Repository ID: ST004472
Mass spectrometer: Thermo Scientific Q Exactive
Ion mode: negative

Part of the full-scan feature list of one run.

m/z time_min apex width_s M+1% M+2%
394.859 13.99 2.7e5 12 - -
234.891 13.99 2.6e5 8 - -
613.139 13.99 2.3e5 10 - -
386.836 13.99 2.3e5 7 - -
134.916 13.99 2.1e5 8 - -
160.993 13.99 2.1e5 16 - -
492.836 13.99 2.0e5 12 - -
401.129 13.99 1.8e5 11 - -
468.781 13.99 1.7e5 7 - -
604.864 13.99 1.6e5 10 - -
341.108 13.99 1.5e5 10 - -
288.859 13.99 1.4e5 8 - -
79.957 13.99 1.4e5 23 - -
356.922 13.99 1.2e5 10 - -
352.733 13.99 1.2e5 12 - -
292.914 14.02 7.2e5 10 - -
174.016 14.02 5.6e5 10 - -
171.006 14.02 5.4e5 10 - -
430.844 14.02 4.9e5 8 - -
252.892 14.02 3.3e5 13 - -
97.959 14.02 2.2e5 8 - -
624.800 14.02 2.0e5 7 - -
590.812 14.02 1.7e5 8 - -
274.177 14.02 1.7e5 11 - -
528.802 14.02 1.6e5 7 - -
196.935 14.02 1.6e5 7 - -
296.882 14.02 1.4e5 12 - -
430.826 14.02 1.2e5 5 - -
268.983 14.02 1.1e5 7 - -
271.993 14.02 1.1e5 7 - -
568.057 14.05 4.7e5 8 - -
392.017 14.05 4.1e5 7 - -
570.064 14.05 2.9e5 8 - -
606.013 14.05 2.9e5 7 - -
858.054 14.05 2.8e5 10 - -
707.000 14.05 2.7e5 7 - -
798.033 14.05 2.7e5 7 - -
97.977 14.05 2.6e5 19 - -
565.048 14.05 2.6e5 9 - -
744.955 14.05 2.1e5 7 - -
429.972 14.05 2.0e5 7 - -
567.053 14.05 1.8e5 6 - -
603.002 14.05 1.6e5 7 - -
578.009 14.05 1.6e5 7 - -
700.056 14.05 1.5e5 10 - -
196.994 14.05 1.1e5 18 - -
134.047 14.08 5.5e5 116 - -
252.485 14.08 4.9e5 6 - -
540.052 14.08 4.8e5 9 - -
323.028 14.08 4.4e5 9 - -
490.913 14.08 4.3e5 6 - -
474.882 14.08 2.4e5 6 - -
300.048 14.08 2.3e5 8 - -
154.001 14.08 1.6e5 19 - -
435.030 14.08 1.2e5 6 - -
667.117 14.08 1.1e5 6 - -
338.066 14.10 7.3e5 9 - -
221.030 14.10 6.8e5 21 - -
376.906 14.10 6.2e5 8 - -
314.896 14.10 3.9e5 8 - -
532.923 14.10 3.5e5 8 - -
216.919 14.10 3.1e5 9 - -
375.037 14.10 2.3e5 8 - -
394.935 14.10 2.1e5 6 - -
280.927 14.10 1.3e5 6 - -
516.950 14.13 8.2e5 8 - -
744.104 14.13 8.2e5 7 31 -
360.932 14.13 6.9e5 7 - -
474.940 14.13 6.2e5 6 - -
463.977 14.13 5.2e5 6 - -
540.911 14.13 4.6e5 5 - -
120.016 14.13 4.4e5 24 - -
593.048 14.13 3.9e5 7 - -
180.037 14.13 3.8e5 25 - -
180.041 14.13 3.5e5 32 - -
200.945 14.13 3.5e5 8 - -
458.909 14.13 2.9e5 6 - -
197.048 14.13 2.8e5 14 - -
545.980 14.13 2.8e5 7 - -
298.922 14.13 2.6e5 6 - -
614.928 14.13 2.4e5 7 - -
556.942 14.13 2.2e5 5 - -
360.048 14.13 1.9e5 7 - -
166.983 14.13 1.8e5 12 - -
101.061 14.13 1.7e5 62 - -
227.064 14.13 1.6e5 8 - -
215.032 14.13 1.4e5 9 - -
215.014 14.13 1.3e5 13 - -
121.040 14.13 1.3e5 12 - -
240.973 14.13 1.2e5 12 - -
267.090 14.13 1.2e5 32 - -
251.988 14.13 1.1e5 6 - -
76.039 14.13 1.1e5 18 - -
200.054 14.15 9.1e5 12 - -
333.059 14.15 7.9e5 8 - -
524.937 14.15 7.8e5 8 - -
442.934 14.15 5.0e5 7 - -
275.124 14.15 4.7e5 8 - -
622.914 14.15 4.4e5 7 - -
598.953 14.15 4.3e5 8 - -
